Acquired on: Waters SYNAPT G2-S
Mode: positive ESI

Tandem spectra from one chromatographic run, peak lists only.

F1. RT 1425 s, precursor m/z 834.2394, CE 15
mz: [147.0667, 207.0338, 221.0844, 222.0854, 223.0849, 266.9993, 267.9979, 281.0514, 282.0511, 283.0494, 326.9671, 327.9716, 341.0183, 342.0128, 343.0118, 355.0700, 356.0695, 356.0777, 357.0669, 402.9838, 834.2279, 834.2442]
i: [28, 16, 72, 22, 14, 32, 15, 60, 44, 29, 21, 9, 28, 16, 13, 100, 58, 17, 55, 9, 15, 13]

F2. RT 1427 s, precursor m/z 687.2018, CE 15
mz: [147.0668, 148.0637, 148.0710, 207.0332, 208.0324, 209.0289, 221.0858, 223.0795, 267.0011, 268.9959, 281.0496, 283.0492, 341.0180, 342.0187, 343.0160, 344.0201, 357.0685, 429.0835, 430.0897, 431.0881, 432.0782, 433.0820]
i: [26, 12, 12, 31, 17, 19, 36, 18, 18, 16, 13, 13, 46, 35, 100, 24, 35, 12, 14, 44, 14, 13]

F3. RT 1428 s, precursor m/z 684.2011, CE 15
mz: [147.0660, 207.0335, 221.0852, 266.9994, 267.9993, 281.0515, 282.0552, 324.9848, 341.0179, 342.0179, 343.0158, 355.0699, 356.0688, 357.0677, 400.9795, 401.9845, 429.0878, 429.0977, 430.0896, 431.0870, 684.1958, 684.2106]
i: [17, 32, 39, 32, 10, 22, 6, 6, 100, 32, 14, 31, 8, 12, 9, 8, 33, 12, 20, 15, 8, 9]

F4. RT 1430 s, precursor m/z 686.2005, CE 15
mz: [147.0671, 207.0334, 209.0308, 221.0839, 222.0846, 223.0786, 266.9988, 268.9954, 281.0528, 283.0479, 324.9867, 341.0179, 342.0182, 343.0148, 356.0661, 356.0769, 357.0675, 429.0912, 430.0865, 431.0894, 432.0866, 686.1989]
i: [44, 61, 31, 62, 30, 18, 31, 21, 39, 30, 18, 76, 81, 100, 34, 20, 39, 18, 31, 53, 27, 29]

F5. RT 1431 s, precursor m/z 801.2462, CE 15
mz: [184.0711, 184.0751, 227.1366, 236.8829, 343.0231, 351.7404, 404.7978, 416.8705, 431.9346, 464.3784, 477.0728, 534.1931, 544.5027, 665.4160, 672.3190, 688.7194, 701.4461, 721.4769, 723.4505, 729.3173, 777.5451, 799.6758]
i: [83, 98, 91, 66, 40, 45, 36, 38, 55, 100, 34, 38, 52, 38, 55, 74, 34, 76, 43, 41, 40, 52]

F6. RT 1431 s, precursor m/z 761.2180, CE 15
mz: [147.0673, 207.0335, 221.0798, 221.0851, 281.0516, 282.0544, 283.0472, 284.0490, 341.0147, 341.0230, 342.0189, 343.0165, 344.0162, 355.0689, 358.0652, 417.0409, 418.0364, 431.0862, 432.0918, 504.1038, 506.1067, 761.2163]
i: [25, 27, 13, 43, 100, 61, 76, 20, 17, 18, 29, 51, 11, 14, 11, 15, 15, 13, 12, 14, 12, 18]

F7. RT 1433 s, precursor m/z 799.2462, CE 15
mz: [113.8630, 125.0000, 260.1447, 270.2741, 305.2955, 331.2711, 341.7706, 396.8548, 442.7370, 453.3974, 475.5474, 537.0130, 652.0054, 683.1410, 695.1582, 730.2721, 759.1735, 759.4545, 772.7720, 781.3344, 787.6917, 797.3180]
i: [15, 18, 100, 15, 16, 15, 19, 15, 15, 20, 29, 15, 23, 19, 15, 18, 17, 18, 16, 20, 22, 17]

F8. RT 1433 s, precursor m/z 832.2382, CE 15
mz: [147.0660, 207.0329, 221.0846, 222.0860, 266.9984, 268.0011, 281.0520, 282.0474, 282.0547, 283.0504, 326.9668, 341.0184, 342.0155, 343.0114, 355.0702, 356.0700, 357.0685, 400.9850, 415.0368, 416.0306, 429.0870, 832.2423]
i: [22, 22, 48, 9, 25, 5, 72, 6, 11, 11, 10, 26, 6, 4, 100, 40, 17, 13, 16, 5, 4, 11]

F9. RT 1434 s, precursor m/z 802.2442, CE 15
mz: [228.1607, 248.1650, 252.8371, 322.7182, 358.0726, 398.3510, 493.3730, 494.2900, 536.4381, 561.9158, 574.0865, 578.4955, 649.9858, 665.4211, 674.6346, 675.0341, 717.7480, 718.4078, 774.6745, 775.8431, 783.3463, 791.9749]
i: [59, 61, 85, 54, 52, 96, 100, 54, 48, 50, 52, 78, 48, 73, 98, 50, 61, 52, 67, 50, 85, 61]

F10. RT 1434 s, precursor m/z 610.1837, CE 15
mz: [147.0675, 207.0312, 221.0839, 222.0879, 223.0873, 265.0218, 266.9952, 267.0016, 267.9939, 268.0038, 268.9989, 281.0501, 282.0496, 285.0085, 326.9642, 355.0696, 356.0679, 357.0666, 400.9846, 415.0293, 415.0350, 610.1816]
i: [33, 11, 41, 10, 6, 14, 40, 35, 7, 9, 8, 54, 9, 7, 21, 100, 27, 24, 32, 5, 8, 10]

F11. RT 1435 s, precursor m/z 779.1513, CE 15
mz: [112.8953, 121.1021, 227.2057, 269.2429, 302.1275, 318.1779, 320.7141, 354.3438, 455.7961, 470.3659, 509.4480, 509.4570, 515.3990, 521.4534, 526.5375, 630.8674, 644.5897, 669.5563, 755.6561, 762.6829, 769.5439, 779.1546]
i: [5, 7, 8, 5, 9, 5, 5, 12, 5, 6, 7, 12, 5, 10, 6, 14, 7, 9, 6, 6, 7, 100]

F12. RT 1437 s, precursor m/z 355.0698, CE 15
mz: [107.0907, 121.1043, 136.1108, 166.0663, 204.1787, 206.9928, 214.1248, 242.1199, 250.9693, 264.9846, 266.9988, 268.0013, 311.1475, 315.8262, 323.2264, 324.9882, 325.9807, 326.2614, 326.9709, 327.0036, 339.1865, 341.0140]
i: [19, 17, 23, 20, 33, 21, 21, 17, 30, 21, 100, 47, 23, 26, 17, 61, 19, 21, 18, 17, 59, 43]
